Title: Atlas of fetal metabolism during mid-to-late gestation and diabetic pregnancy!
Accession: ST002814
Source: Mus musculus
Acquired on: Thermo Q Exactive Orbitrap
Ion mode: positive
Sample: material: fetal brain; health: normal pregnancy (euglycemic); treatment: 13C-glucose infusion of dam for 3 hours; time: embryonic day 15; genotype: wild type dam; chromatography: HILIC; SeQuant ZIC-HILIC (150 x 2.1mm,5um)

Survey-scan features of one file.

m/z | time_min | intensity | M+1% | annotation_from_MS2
395.1072 | 8.41 | 5.2e5 | 10 |
212.0424 | 8.46 | 1.5e7 | 4 |
423.0768 | 8.46 | 9.7e5 | 10 |
231.0965 | 8.46 | 7.7e5 | 11 |
423.1288 | 8.46 | 6.0e5 | 11 |
325.0415 | 8.46 | 4.0e5 | 12 |
191.0654 | 8.46 | 3.4e5 | 8 |
608.0859 | 8.51 | 1.5e6 | 26 |
625.1124 | 8.51 | 6.7e5 | 23 |
204.0858 | 8.51 | 3.6e5 | 12 |
639.0696 | 8.51 | 2.3e5 | - |
428.0346 | 8.57 | 3.9e6 | 14 |
192.0316 | 8.57 | 2.5e6 | 18 |
353.0603 | 8.57 | 1.1e6 | 6 |
195.0418 | 8.57 | 7.8e5 | 2 |
184.0659 | 8.57 | 3.0e5 | - |
569.0530 | 8.62 | 3.6e5 | 16 |
241.0477 | 8.67 | 2.3e5 | - |
142.0258 | 8.72 | 2.2e7 | 0 |
156.0762 | 8.72 | 6.5e6 | 7 | C6H9N3O2 [M+H]+
283.0440 | 8.72 | 3.2e6 | 4 | C4H17N2O8P2+
353.1123 | 8.72 | 8.7e5 | 9 |
143.0292 | 8.72 | 5.1e5 | - |
325.0907 | 8.72 | 3.9e5 | 8 |
706.0997 | 8.72 | 2.2e5 | - |
110.0712 | 8.72 | 2.2e5 | - |
424.0623 | 8.77 | 1.2e6 | 7 |
565.0810 | 8.77 | 4.8e5 | 12 |
164.0076 | 8.82 | 3.2e5 | - |
276.1541 | 8.82 | 2.5e5 | 13 |
223.0737 | 8.82 | 2.3e5 | - |
268.1014 | 8.88 | 2.6e5 | 11 | C9H18NO8+
282.2778 | 8.93 | 3.4e5 | 17 |
103.0615 | 9.03 | 1.1e6 | 2 |
120.0653 | 9.03 | 4.9e5 | 4 |
314.1475 | 9.03 | 4.3e5 | - |
150.0666 | 9.03 | 2.5e5 | - |
324.0574 | 9.03 | 2.4e5 | 10 |
203.0518 | 9.08 | 6.3e6 | 7 |
198.0965 | 9.08 | 2.5e6 | 7 |
171.1121 | 9.08 | 1.6e6 | 9 | C8H15N2O2+
447.0654 | 9.08 | 1.2e6 | 12 |
308.0895 | 9.08 | 1.2e6 | - |
383.1140 | 9.08 | 7.0e5 | 13 |
279.0462 | 9.08 | 3.0e5 | - |
244.0781 | 9.14 | 1.9e6 | 8 |
219.0255 | 9.14 | 2.8e5 | 7 |
191.0655 | 9.19 | 4.7e5 | 13 |
291.1285 | 9.35 | 3.6e5 | 33 |
584.0861 | 9.40 | 6.4e5 | 45 | Uridine diphosphate glucose, C15H24N2O17P2 [M+NH4]+
587.0960 | 9.40 | 2.5e5 | 49 |
405.0073 | 9.46 | 3.8e5 | 15 |
586.0926 | 9.46 | 2.6e5 | - |
212.0941 | 9.56 | 2.5e7 | 8 | C7H18NO4S+
422.0339 | 9.56 | 7.1e5 | 14 |
194.0838 | 9.56 | 5.6e5 | - |
239.1379 | 9.56 | 4.5e5 | 14 | C12H19N2O3+
364.0633 | 9.56 | 2.8e5 | 14 |
508.0007 | 9.62 | 5.6e6 | 13 |
570.9962 | 9.62 | 1.3e6 | 29 |
529.9674 | 9.62 | 5.7e5 | 27 |
525.0271 | 9.62 | 3.9e5 | 13 |
177.0499 | 9.62 | 3.2e5 | - |
709.9314 | 9.62 | 2.4e5 | - |
621.3159 | 9.62 | 2.4e5 | - |
621.4414 | 9.62 | 2.3e5 | - |
243.0730 | 9.67 | 7.2e5 | - |
278.0622 | 9.67 | 3.7e5 | 21 |
242.6408 | 9.72 | 3.6e5 | 21 |
375.1127 | 9.72 | 2.6e5 | 15 |
261.0358 | 9.72 | 2.4e5 | 19 |
175.1434 | 9.83 | 2.2e6 | 9 | C8H19N2O2+
131.1175 | 9.88 | 3.0e5 | 16 |
305.0963 | 9.93 | 1.1e7 | 13 |
631.1675 | 9.93 | 1.9e6 | 28 | C22H32N4NaO16+
408.1592 | 9.93 | 1.1e6 | 16 |
148.0598 | 9.93 | 1.0e6 | - |
475.2012 | 9.93 | 2.9e5 | 22 |
609.1856 | 9.93 | 2.8e5 | 28 |
327.0782 | 9.99 | 1.7e6 | 13 |
343.0520 | 9.99 | 4.7e5 | 15 |
538.1652 | 9.99 | 3.3e5 | 21 |
404.0234 | 9.99 | 2.9e5 | 10 |
613.1564 | 10.15 | 1.4e7 | 28 |
307.0818 | 10.15 | 8.8e6 | 26 |
308.0802 | 10.15 | 4.6e5 | 25 |
635.1387 | 10.20 | 5.8e5 | 27 |
104.1070 | 10.26 | 7.4e6 | - |
203.1495 | 10.31 | 2.8e6 | 9 | C8H19N4O2+
263.0861 | 10.36 | 4.0e5 | 13 |
711.1231 | 10.36 | 2.6e5 | 27 |
104.1070 | 10.42 | 1.5e7 | 0 |
105.1102 | 10.42 | 8.3e5 | 2 |
501.9999 | 10.65 | 8.3e5 | 15 |
444.0293 | 10.65 | 3.8e5 | 15 |
484.9732 | 10.65 | 2.3e5 | 14 |
215.0151 | 10.76 | 6.9e5 | - |
210.0601 | 10.76 | 4.8e5 | - |
217.0219 | 10.76 | 3.0e5 | - |
216.0185 | 10.76 | 2.8e5 | - |
483.9895 | 10.98 | 2.5e5 | 10 |
189.1590 | 11.04 | 3.0e6 | 10 | C9H21N2O2+
306.0916 | 11.04 | 2.3e5 | 11 | C10H16N3O8+
191.1383 | 11.10 | 8.8e5 | 9 |
133.0967 | 11.21 | 3.1e6 | 0 |
116.0705 | 11.21 | 7.6e5 | 9 | C5H9NO2 [M+H]+
134.1001 | 11.21 | 3.1e5 | - |
115.0865 | 11.27 | 2.7e5 | 8 |
189.1339 | 11.62 | 4.7e5 | 8 | Targinine, C7H16N4O2 [M+H]+
161.1278 | 11.73 | 5.1e6 | 8 | N-Methyllysine, C7H16N2O2 [M+H]+
169.0940 | 12.31 | 6.2e5 | - |
358.1988 | 12.37 | 1.5e6 | 13 |
147.1122 | 12.42 | 2.3e7 | 0 |
148.1155 | 12.42 | 1.6e6 | 2 |
130.0859 | 12.42 | 1.4e6 | 8 | C6H12NO2+
468.1802 | 12.48 | 5.2e6 | 20 |
304.0648 | 12.48 | 5.7e5 | 13 |
789.2482 | 12.48 | 2.8e5 | 29 |
322.0752 | 12.53 | 1.7e7 | 13 | C11H16NO10+
344.0571 | 12.53 | 2.4e6 | 13 | C11H15NNaO10+
665.1253 | 12.53 | 1.6e6 | 27 |
660.1699 | 12.53 | 5.7e5 | 28 | C22H34N3O20+
425.1381 | 12.53 | 5.1e5 | 17 |
360.0309 | 12.53 | 4.7e5 | 13 |
339.1017 | 12.53 | 3.1e5 | 13 |
555.1441 | 12.59 | 5.0e5 | 22 |
246.1802 | 12.65 | 2.6e6 | 13 | C11H24N3O3+
175.1182 | 12.97 | 2.6e7 | 8 |
176.1158 | 13.03 | 3.6e5 | 15 |
197.1001 | 13.03 | 3.3e5 | 7 | C6H14N4NaO2+
175.1431 | 13.03 | 2.4e5 | 8 |
189.1338 | 13.59 | 6.1e6 | 8 | Homoarginine, C7H16N4O2 [M+H]+
257.9315 | 13.88 | 2.6e5 | - |
104.0706 | 14.29 | 7.0e5 | - |
158.1645 | 18.07 | 2.8e5 | 8 | C8H20N3+
168.9453 | 18.12 | 8.4e5 | - |
234.0760 | 18.23 | 5.0e5 | 7 |
274.9088 | 18.29 | 3.1e5 | 3 |
318.8984 | 18.29 | 2.6e5 | 4 |
128.9530 | 18.35 | 3.0e6 | 1 |
168.9452 | 18.35 | 1.5e6 | 1 |
234.9167 | 18.35 | 5.7e5 | 2 |
296.9166 | 18.35 | 3.5e5 | 4 |
106.9715 | 18.35 | 2.2e5 | - |
144.9268 | 18.59 | 1.8e6 | 1 |
184.9191 | 18.59 | 4.4e5 | - |
94.9297 | 18.70 | 1.1e6 | - |
200.8930 | 18.70 | 3.7e5 | - |
78.9560 | 18.76 | 5.4e5 | - |
160.9006 | 18.87 | 3.6e6 | 1 |
216.8668 | 18.87 | 5.8e5 | 1 |
260.8563 | 18.87 | 3.2e5 | - |
176.8745 | 18.92 | 7.4e6 | 1 |
94.9297 | 18.92 | 3.6e6 | - |
138.9188 | 18.92 | 8.9e5 | 1 |
276.8301 | 18.92 | 6.9e5 | 2 |
96.9277 | 18.92 | 5.6e5 | - |
338.8301 | 18.92 | 3.8e5 | 4 |
232.8406 | 18.92 | 3.8e5 | - |
298.8119 | 18.92 | 3.3e5 | - |
376.7858 | 18.92 | 2.8e5 | 4 |
314.7857 | 18.92 | 2.5e5 | - |
250.0497 | 18.98 | 1.8e6 | 7 | C7H17KNO4S+
144.9269 | 20.01 | 2.3e5 | - |
171.1121 | 22.74 | 6.2e5 | - | C8H15N2O2+
234.0760 | 22.85 | 6.0e5 | 7 |
228.1948 | 22.91 | 7.5e5 | 14 | C13H26NO2+
214.0897 | 22.91 | 5.2e5 | 8 |
276.1944 | 22.91 | 4.9e5 | 18 | C17H26NO2+
279.1577 | 22.91 | 2.6e5 | 18 |
313.1418 | 22.96 | 5.3e5 | 20 |
237.1950 | 23.01 | 2.5e5 | 14 |
202.1793 | 23.12 | 5.7e5 | 11 |
274.2725 | 23.18 | 2.7e5 | 17 |
246.2415 | 23.18 | 2.2e5 | 14 | C14H32NO2+
